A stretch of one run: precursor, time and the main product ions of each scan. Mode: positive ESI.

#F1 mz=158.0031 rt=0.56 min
78.997[132]
97.008[406]
106.992[609]
125.003[1000]
130.008[22]
130.017[14]
148.018[27]
158.003[20]

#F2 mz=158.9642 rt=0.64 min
76.928[61]
76.964[10]
79.054[16]
80.948[22]
85.029[10]
85.065[16]
86.068[19]
90.977[17]
97.065[151]
99.980[142]
101.042[17]
106.992[10]
114.066[18]
117.991[1000]
125.003[14]
136.001[664]
141.006[51]

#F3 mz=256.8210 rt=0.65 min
80.948[176]
82.945[49]
86.097[11]
102.128[1000]
140.904[12]
171.063[14]
198.862[12]
239.103[21]
239.176[12]

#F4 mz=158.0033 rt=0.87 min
78.997[139]
79.021[35]
80.025[28]
84.045[11]
84.960[19]
85.065[23]
86.097[17]
97.008[416]
98.060[22]
99.044[32]
102.092[20]
106.992[624]
111.968[13]
112.076[13]
123.117[25]
125.003[1000]
126.091[22]
130.008[20]
140.071[17]
140.107[20]
148.019[21]
158.002[20]

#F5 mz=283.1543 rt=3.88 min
93.070[183]
95.049[416]
99.044[1000]
109.065[363]
123.081[283]
125.060[216]
125.096[632]
127.075[189]
139.075[208]
149.096[171]
153.091[177]
161.096[193]
165.091[233]
187.112[200]
189.091[358]
205.122[389]
207.102[185]
223.133[255]
229.123[203]
247.133[419]
265.143[591]
283.151[500]

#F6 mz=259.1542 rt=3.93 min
85.065[60]
93.070[53]
95.086[85]
97.065[261]
101.060[106]
107.086[64]
111.080[323]
119.086[54]
127.075[91]
131.086[51]
139.075[214]
145.101[104]
149.096[54]
159.117[135]
163.112[147]
177.127[220]
187.112[119]
195.138[67]
205.122[430]
223.133[375]
241.144[90]
259.152[1000]

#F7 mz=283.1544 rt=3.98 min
95.049[478]
99.044[549]
107.086[105]
109.065[250]
123.080[168]
125.096[1000]
139.075[144]
147.080[109]
149.096[107]
153.091[204]
161.096[153]
165.091[119]
187.112[129]
189.091[152]
205.122[214]
207.102[167]
223.133[122]
225.112[201]
229.123[110]
247.133[289]
265.144[488]
283.152[579]

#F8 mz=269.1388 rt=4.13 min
81.070[121]
93.070[119]
99.044[230]
109.065[362]
123.080[224]
135.080[92]
141.091[333]
145.101[104]
149.096[106]
151.075[124]
163.112[89]
169.086[339]
173.096[211]
175.075[93]
187.096[289]
191.107[190]
193.086[111]
205.122[94]
211.097[229]
233.117[219]
251.128[195]
269.136[1000]

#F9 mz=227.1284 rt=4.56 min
93.070[231]
95.049[226]
97.065[199]
99.044[437]
107.086[523]
109.065[817]
111.081[214]
121.101[558]
123.080[952]
125.060[377]
127.075[302]
131.086[232]
145.101[202]
149.096[650]
151.075[507]
163.112[325]
167.070[266]
167.107[574]
169.086[683]
191.107[344]
209.117[434]
227.126[1000]

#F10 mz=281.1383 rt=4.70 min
93.070[106]
95.049[144]
99.044[707]
99.080[105]
107.086[105]
109.065[271]
123.080[126]
125.096[265]
135.080[113]
139.075[99]
149.096[288]
153.091[141]
161.096[104]
173.096[97]
175.112[102]
189.127[141]
203.107[130]
217.122[104]
221.117[115]
245.117[133]
263.127[252]
281.136[1000]

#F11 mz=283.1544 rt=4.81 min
85.065[177]
93.070[219]
95.049[331]
99.044[918]
101.060[156]
109.065[349]
121.101[221]
123.080[275]
135.080[157]
145.101[159]
165.091[244]
183.102[315]
187.112[229]
191.107[188]
205.122[402]
207.102[168]
219.138[154]
223.133[229]
229.123[169]
247.133[482]
265.144[1000]
283.152[526]

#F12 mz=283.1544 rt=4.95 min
93.070[287]
95.049[347]
99.044[791]
107.086[272]
109.065[583]
123.080[345]
125.060[259]
135.080[245]
145.101[262]
149.096[332]
151.076[242]
159.117[234]
163.112[266]
165.091[320]
183.102[230]
187.112[330]
205.123[603]
207.102[223]
223.133[770]
247.134[531]
265.144[1000]
283.152[878]

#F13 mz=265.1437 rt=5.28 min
95.086[68]
99.044[450]
105.070[90]
107.086[92]
109.065[107]
119.085[124]
121.065[102]
123.080[78]
133.101[79]
135.080[94]
145.101[97]
147.080[256]
149.096[122]
159.117[89]
161.096[391]
187.112[210]
189.091[264]
205.122[155]
207.102[1000]
229.122[104]
247.133[160]
265.141[508]

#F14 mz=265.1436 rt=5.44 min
85.065[100]
93.070[111]
95.049[99]
99.044[222]
109.065[158]
119.086[92]
123.080[148]
137.060[108]
137.096[97]
145.101[93]
159.117[109]
161.096[107]
165.091[120]
187.112[138]
189.091[161]
201.127[90]
205.122[200]
207.102[99]
219.138[87]
229.122[111]
247.133[234]
265.142[1000]

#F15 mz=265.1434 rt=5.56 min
93.070[86]
95.049[95]
99.044[290]
109.065[164]
119.086[94]
123.080[129]
135.080[87]
145.101[94]
147.080[93]
149.096[86]
159.117[104]
161.096[121]
163.112[120]
165.091[104]
187.112[120]
189.091[122]
201.127[87]
205.122[192]
207.102[139]
229.122[120]
247.132[230]
265.142[1000]

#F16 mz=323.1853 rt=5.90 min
93.070[120]
95.049[155]
95.086[121]
99.044[187]
107.085[118]
109.065[178]
111.080[228]
119.086[140]
123.080[216]
125.096[139]
133.101[100]
135.080[177]
139.075[145]
149.096[128]
159.117[99]
165.091[112]
177.091[119]
247.133[115]
287.164[223]
305.138[119]
305.174[222]
323.183[1000]

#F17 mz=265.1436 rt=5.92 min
93.070[115]
95.049[100]
99.044[445]
109.065[133]
113.060[94]
119.086[166]
121.065[116]
123.080[140]
145.101[110]
147.080[181]
149.096[131]
159.117[117]
161.096[130]
165.091[150]
187.112[187]
189.091[236]
201.127[106]
205.122[245]
207.101[130]
229.122[169]
247.133[349]
265.142[1000]

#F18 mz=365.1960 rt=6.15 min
85.065[85]
93.070[71]
95.049[78]
95.086[57]
99.044[226]
105.070[55]
107.086[82]
109.065[142]
119.086[67]
123.080[126]
125.096[88]
133.101[67]
135.080[93]
139.075[60]
149.096[105]
153.091[81]
165.091[87]
175.112[65]
183.102[56]
329.175[69]
347.185[117]
365.194[1000]

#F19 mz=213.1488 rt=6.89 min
83.086[28]
85.029[34]
85.065[28]
93.070[43]
95.086[47]
107.086[60]
109.101[106]
111.080[69]
119.086[51]
121.101[164]
123.080[29]
135.117[54]
137.096[267]
139.075[27]
149.133[116]
153.091[24]
153.118[24]
155.107[31]
159.117[32]
177.128[112]
195.138[139]
213.146[1000]

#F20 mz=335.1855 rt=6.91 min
85.065[120]
93.070[114]
95.086[115]
99.044[148]
107.086[120]
109.065[123]
119.086[91]
123.080[144]
125.096[114]
133.101[90]
135.080[117]
149.096[130]
151.075[200]
159.117[88]
167.070[123]
171.117[86]
189.127[90]
259.133[100]
277.143[498]
299.164[92]
317.175[152]
335.183[1000]

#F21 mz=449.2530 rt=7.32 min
85.065[54]
93.070[56]
95.049[56]
95.086[39]
99.044[106]
107.086[49]
109.065[91]
111.081[39]
119.086[44]
121.065[38]
123.081[58]
125.096[45]
133.101[41]
135.080[50]
145.101[41]
149.096[50]
153.091[39]
165.091[62]
183.102[42]
251.125[98]
431.248[55]
449.258[1000]

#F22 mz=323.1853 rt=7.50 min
85.065[96]
93.070[130]
95.049[125]
95.086[101]
97.065[93]
99.044[121]
107.086[122]
109.065[147]
111.081[109]
119.086[111]
121.065[125]
123.081[164]
133.101[103]
135.081[101]
145.101[96]
149.096[107]
159.117[86]
161.096[84]
165.091[91]
287.164[121]
305.174[199]
323.183[1000]

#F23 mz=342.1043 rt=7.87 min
95.049[33]
95.086[22]
99.044[30]
109.065[26]
123.081[32]
139.075[30]
153.091[29]
183.102[22]
209.117[24]
266.015[28]
267.160[33]
268.979[91]
282.047[38]
283.030[32]
284.026[133]
285.010[347]
292.031[27]
303.020[32]
307.191[44]
308.062[78]
324.094[1000]
342.104[87]

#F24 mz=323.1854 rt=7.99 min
93.070[84]
95.049[86]
95.086[80]
99.044[86]
107.086[74]
109.065[102]
111.080[135]
119.086[71]
123.080[83]
125.096[70]
133.101[66]
135.080[63]
139.075[63]
149.096[69]
159.117[56]
161.096[81]
165.091[57]
167.107[60]
183.101[57]
287.164[107]
305.175[178]
323.183[1000]

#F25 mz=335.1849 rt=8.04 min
85.065[138]
93.070[124]
95.086[124]
99.044[156]
105.070[116]
107.086[154]
109.065[137]
119.086[120]
123.080[152]
125.096[178]
133.101[116]
145.101[92]
147.117[104]
149.096[89]
151.112[106]
159.117[95]
189.127[107]
277.142[126]
299.201[95]
317.174[121]
317.212[130]
335.183[1000]

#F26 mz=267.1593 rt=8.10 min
93.070[274]
95.086[307]
99.044[507]
107.086[375]
109.065[501]
111.080[307]
119.086[288]
121.101[504]
123.080[674]
133.101[287]
139.075[326]
145.101[296]
149.096[370]
165.091[283]
169.086[329]
189.127[489]
191.107[410]
207.138[345]
209.117[623]
231.138[562]
249.149[779]
267.157[1000]

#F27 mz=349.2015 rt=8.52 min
93.070[172]
99.044[587]
101.060[323]
107.086[188]
109.065[270]
119.086[170]
123.080[198]
135.080[178]
145.101[344]
147.080[187]
149.096[200]
161.096[156]
163.112[460]
165.091[249]
183.102[291]
187.112[166]
205.122[445]
273.149[251]
291.159[500]
313.180[156]
331.190[376]
349.199[1000]

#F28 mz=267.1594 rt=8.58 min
93.070[167]
95.049[168]
95.086[194]
99.044[395]
107.086[228]
109.065[279]
119.086[192]
121.101[218]
123.080[417]
133.101[204]
139.075[174]
145.101[175]
147.117[155]
149.096[221]
167.107[176]
189.127[252]
191.107[211]
207.138[268]
209.117[450]
231.138[265]
249.148[484]
267.157[1000]

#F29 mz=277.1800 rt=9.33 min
83.086[98]
93.070[101]
107.086[204]
109.065[232]
109.101[131]
111.080[129]
119.086[138]
121.101[144]
123.080[1000]
125.096[281]
137.096[97]
149.023[630]
149.096[125]
159.117[346]
161.096[127]
177.127[174]
179.107[371]
181.122[116]
201.127[139]
219.138[221]
259.169[156]
277.178[806]

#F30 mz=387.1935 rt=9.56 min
83.049[158]
101.060[68]
147.117[15]
175.015[739]
181.026[18]
227.047[48]
231.078[105]
275.068[178]
284.259[23]
331.130[1000]
387.190[110]

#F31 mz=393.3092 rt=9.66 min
81.070[311]
85.065[327]
93.070[483]
95.049[325]
95.086[347]
99.044[571]
105.070[333]
107.086[399]
109.065[509]
111.081[375]
119.086[333]
121.101[318]
123.080[421]
126.053[453]
133.101[369]
149.096[317]
268.264[364]
290.245[479]
311.127[536]
335.303[638]
351.057[357]
393.305[1000]

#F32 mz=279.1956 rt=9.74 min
81.070[320]
93.070[261]
95.086[455]
107.086[367]
109.065[233]
109.101[332]
111.044[325]
119.086[265]
121.101[405]
123.080[360]
125.060[338]
133.101[246]
135.080[237]
145.101[256]
149.096[395]
159.117[294]
163.112[296]
233.190[415]
251.201[379]
261.149[224]
261.185[288]
279.194[1000]

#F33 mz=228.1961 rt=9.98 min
81.070[417]
83.086[369]
93.070[123]
95.086[1000]
96.089[105]
97.065[85]
97.101[261]
107.086[100]
109.101[622]
110.105[124]
111.080[96]
119.086[162]
121.101[86]
123.117[93]
133.101[182]
135.117[77]
136.120[78]
147.117[99]
151.148[101]
175.148[587]
193.159[244]
211.169[82]

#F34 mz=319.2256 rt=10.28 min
81.070[67]
85.065[90]
93.070[79]
95.086[101]
105.070[72]
107.086[88]
109.065[71]
109.101[61]
119.086[101]
121.101[70]
123.081[59]
125.096[60]
133.101[87]
135.080[71]
145.101[77]
147.117[76]
159.117[66]
173.133[68]
277.038[117]
295.049[108]
301.216[117]
319.224[1000]

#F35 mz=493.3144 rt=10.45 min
81.070[79]
85.065[93]
93.070[112]
95.049[78]
95.086[107]
99.044[90]
105.070[65]
107.086[101]
109.065[132]
109.101[68]
111.080[101]
119.086[96]
121.065[70]
121.101[65]
123.081[94]
125.096[85]
133.101[75]
135.080[97]
149.096[97]
151.112[69]
159.117[64]
493.319[1000]

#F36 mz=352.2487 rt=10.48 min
81.070[75]
83.086[148]
89.060[85]
95.085[95]
100.112[117]
107.086[65]
109.065[84]
109.101[77]
123.081[73]
125.096[63]
133.102[55]
154.086[745]
167.107[68]
169.086[320]
197.081[576]
207.137[59]
236.165[228]
253.143[86]
306.243[437]
311.196[62]
334.238[1000]
352.251[765]

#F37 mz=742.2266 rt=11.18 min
91.058[96]
161.063[82]
217.071[663]
225.042[45]
227.022[101]
229.002[57]
277.039[69]
285.010[157]
291.090[83]
295.049[173]
299.062[113]
319.085[109]
351.057[1000]
355.071[217]
371.101[74]
393.104[253]
425.075[937]
467.121[121]
499.094[296]
541.142[78]
573.115[78]
647.132[74]

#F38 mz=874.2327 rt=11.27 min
91.057[802]
145.032[131]
149.045[152]
167.055[324]
223.064[537]
225.043[447]
227.022[91]
239.095[170]
281.051[115]
285.010[617]
297.083[90]
299.062[1000]
344.977[409]
353.034[104]
355.070[733]
357.049[161]
359.028[552]
371.101[194]
415.037[617]
418.995[383]
460.947[89]
489.055[149]

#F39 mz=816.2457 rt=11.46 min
91.057[218]
161.063[55]
217.071[797]
227.022[58]
229.001[39]
277.038[74]
285.010[287]
291.090[117]
295.048[143]
299.061[92]
319.085[74]
351.057[1000]
355.070[375]
359.029[95]
371.101[112]
373.082[45]
393.104[204]
425.075[394]
429.089[37]
467.121[47]
499.094[138]
721.149[33]

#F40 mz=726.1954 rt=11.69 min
91.057[347]
145.031[70]
149.045[63]
167.055[119]
223.064[357]
225.043[359]
268.978[100]
285.010[339]
297.082[81]
299.062[489]
309.047[91]
325.041[133]
342.997[73]
344.976[204]
353.036[149]
357.049[368]
359.029[1000]
367.088[72]
415.037[250]
418.995[283]
427.055[417]
489.055[114]

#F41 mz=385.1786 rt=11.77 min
95.086[11]
100.076[19]
101.990[10]
109.101[21]
123.042[23]
123.081[11]
135.117[10]
137.058[11]
137.132[10]
177.126[10]
191.074[10]
311.147[13]
324.326[604]
336.212[11]
385.179[1000]

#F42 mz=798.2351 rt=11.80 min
91.058[164]
158.976[558]
159.980[75]
160.973[1000]
161.063[67]
167.056[62]
187.008[393]
189.004[619]
217.071[469]
225.043[47]
285.009[91]
291.090[75]
295.049[57]
299.062[82]
351.057[456]
355.070[122]
371.103[45]
393.102[75]
418.996[153]
425.076[314]
499.093[215]
721.151[53]

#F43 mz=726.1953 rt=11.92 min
91.057[743]
145.032[252]
149.045[312]
167.055[640]
191.055[99]
219.050[93]
223.064[337]
225.043[301]
285.010[250]
299.062[469]
344.976[86]
353.036[94]
355.070[175]
357.049[279]
359.028[830]
400.984[201]
415.037[97]
418.995[1000]
427.055[344]
475.003[254]
489.055[384]
563.074[125]

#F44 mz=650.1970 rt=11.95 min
91.058[17]
158.976[14]
160.973[30]
161.063[21]
167.056[16]
189.004[25]
217.071[143]
223.064[30]
225.043[40]
227.023[12]
295.049[16]
319.084[12]
351.057[1000]
359.029[11]
369.067[25]
393.104[365]
418.995[49]
425.075[860]
467.122[115]
499.094[115]
573.112[29]
615.167[12]

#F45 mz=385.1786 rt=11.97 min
76.045[5]
95.086[10]
123.042[57]
137.057[30]
144.934[11]
179.067[13]
181.084[8]
193.083[13]
197.078[34]
211.096[6]
237.109[37]
255.121[16]
293.134[8]
311.147[20]
324.326[437]
385.179[1000]

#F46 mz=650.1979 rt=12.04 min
75.026[13]
89.060[13]
91.057[20]
143.052[158]
161.063[427]
167.055[10]
217.071[417]
351.057[342]
418.995[18]
425.075[59]
499.094[10]
573.113[1000]

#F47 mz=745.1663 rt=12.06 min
91.057[210]
114.072[25]
149.045[77]
167.056[191]
168.057[29]
169.053[23]
285.010[34]
299.060[42]
355.071[29]
356.069[23]
359.028[32]
383.184[263]
385.178[118]
418.996[40]
419.997[27]
420.993[53]
421.990[40]
474.998[25]
478.004[54]
493.009[23]
643.133[74]
745.166[1000]

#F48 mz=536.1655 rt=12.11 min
85.101[13]
91.057[99]
95.085[18]
113.096[13]
149.045[140]
157.122[15]
167.055[287]
190.071[13]
221.085[23]
223.064[47]
225.043[44]
239.095[72]
266.999[13]
269.247[38]
281.051[120]
283.031[52]
297.279[11]
299.062[1000]
344.977[157]
359.028[87]
415.037[140]
503.109[50]

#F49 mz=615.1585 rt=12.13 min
91.057[211]
93.054[63]
143.052[83]
161.063[301]
167.055[68]
217.071[1000]
239.095[41]
240.096[59]
241.093[47]
286.011[56]
287.008[83]
288.008[88]
301.059[70]
302.059[75]
351.057[764]
357.068[80]
358.068[146]
359.065[95]
360.068[82]
418.996[39]
425.076[379]
573.109[109]

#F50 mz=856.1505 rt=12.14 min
91.057[803]
167.055[296]
172.956[641]
223.063[222]
225.042[161]
285.009[162]
286.009[132]
287.008[161]
299.061[379]
300.063[154]
301.059[309]
344.975[220]
355.070[298]
356.070[234]
357.068[461]
358.067[181]
359.069[114]
361.026[226]
400.985[188]
415.037[158]
418.995[1000]
489.055[227]

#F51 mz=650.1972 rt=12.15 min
75.026[14]
89.060[29]
133.086[14]
143.052[126]
161.063[279]
167.055[14]
217.071[1000]
291.089[12]
344.977[12]
351.057[850]
393.103[87]
418.994[20]
425.076[410]
553.430[12]
573.113[694]
615.160[622]

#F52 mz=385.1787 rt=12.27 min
95.085[8]
123.041[15]
137.057[7]
237.108[8]
311.147[9]
324.326[120]
385.179[1000]

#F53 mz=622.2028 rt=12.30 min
89.060[24]
91.058[77]
97.065[25]
225.043[280]
227.022[29]
281.051[126]
285.010[125]
287.007[27]
289.075[44]
290.077[27]
291.091[228]
299.062[1000]
300.062[61]
301.060[101]
355.070[150]
363.093[170]
364.093[82]
365.110[814]
437.111[33]
438.112[36]
439.125[297]
587.161[27]

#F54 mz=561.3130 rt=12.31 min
81.070[19]
89.060[13]
93.070[18]
95.086[20]
97.026[37]
101.062[15]
123.042[21]
126.160[15]
151.111[15]
151.150[13]
213.109[27]
223.094[15]
229.106[25]
235.990[14]
255.157[117]
271.151[22]
297.279[14]
357.155[14]
481.387[1000]
561.313[742]

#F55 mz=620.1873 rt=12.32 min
79.055[11]
81.070[20]
85.065[12]
85.969[11]
89.060[17]
91.057[40]
97.065[12]
109.065[10]
221.154[11]
225.043[64]
268.980[12]
281.052[31]
283.031[12]
285.010[83]
289.074[213]
299.062[404]
355.072[27]
363.093[1000]
376.257[10]
437.111[332]
585.154[13]
588.722[11]

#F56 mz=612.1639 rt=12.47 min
91.058[143]
95.085[22]
167.056[41]
223.064[362]
225.043[290]
227.024[30]
251.002[20]
253.989[21]
279.795[22]
281.051[123]
283.032[41]
285.010[211]
297.083[155]
299.062[1000]
307.671[20]
344.978[20]
355.070[598]
357.070[27]
371.098[41]
373.081[38]
532.390[60]
591.519[23]

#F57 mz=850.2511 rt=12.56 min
91.057[834]
149.045[169]
167.055[370]
223.064[337]
225.043[327]
237.079[58]
239.095[112]
268.980[87]
281.051[108]
283.031[52]
285.009[653]
297.083[76]
299.062[885]
342.996[75]
344.976[124]
355.070[1000]
359.028[609]
371.101[273]
373.081[107]
415.037[190]
429.088[205]
475.004[63]

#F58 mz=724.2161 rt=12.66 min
87.044[41]
91.057[58]
115.075[37]
117.091[91]
149.045[27]
158.977[88]
160.974[141]
161.063[64]
175.133[30]
187.008[50]
189.005[76]
217.071[317]
225.043[59]
299.062[72]
344.976[27]
351.057[741]
393.104[246]
425.075[1000]
467.122[372]
499.094[596]
541.140[30]
573.114[35]

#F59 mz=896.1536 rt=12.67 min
91.057[1000]
149.045[349]
167.055[776]
223.064[441]
225.043[453]
239.095[294]
281.052[117]
283.029[87]
285.009[248]
299.062[938]
301.060[103]
344.976[336]
355.068[195]
357.048[174]
359.028[459]
415.037[508]
416.037[103]
417.036[110]
418.996[104]
460.952[190]
475.003[242]
478.960[112]

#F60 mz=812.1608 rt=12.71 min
91.057[274]
93.037[16]
114.073[12]
149.045[65]
150.023[15]
167.055[160]
184.992[31]
203.002[23]
212.987[36]
223.063[12]
225.043[15]
285.010[29]
299.062[15]
344.977[69]
400.983[161]
402.964[71]
415.037[76]
418.995[1000]
489.055[273]
505.087[19]
507.065[14]
547.133[69]

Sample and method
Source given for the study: environmental samples
Instrument: Q Exactive
Preparation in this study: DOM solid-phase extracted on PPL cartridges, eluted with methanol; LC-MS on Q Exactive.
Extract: PPL solid-phase extraction, methanol
Setting: water depth 12 m
Material: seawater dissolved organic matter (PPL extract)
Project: DOM - Patagonia Fjord
Keywords: DOM, non-targted metabolomics, Sea water, Patagonia
Accession: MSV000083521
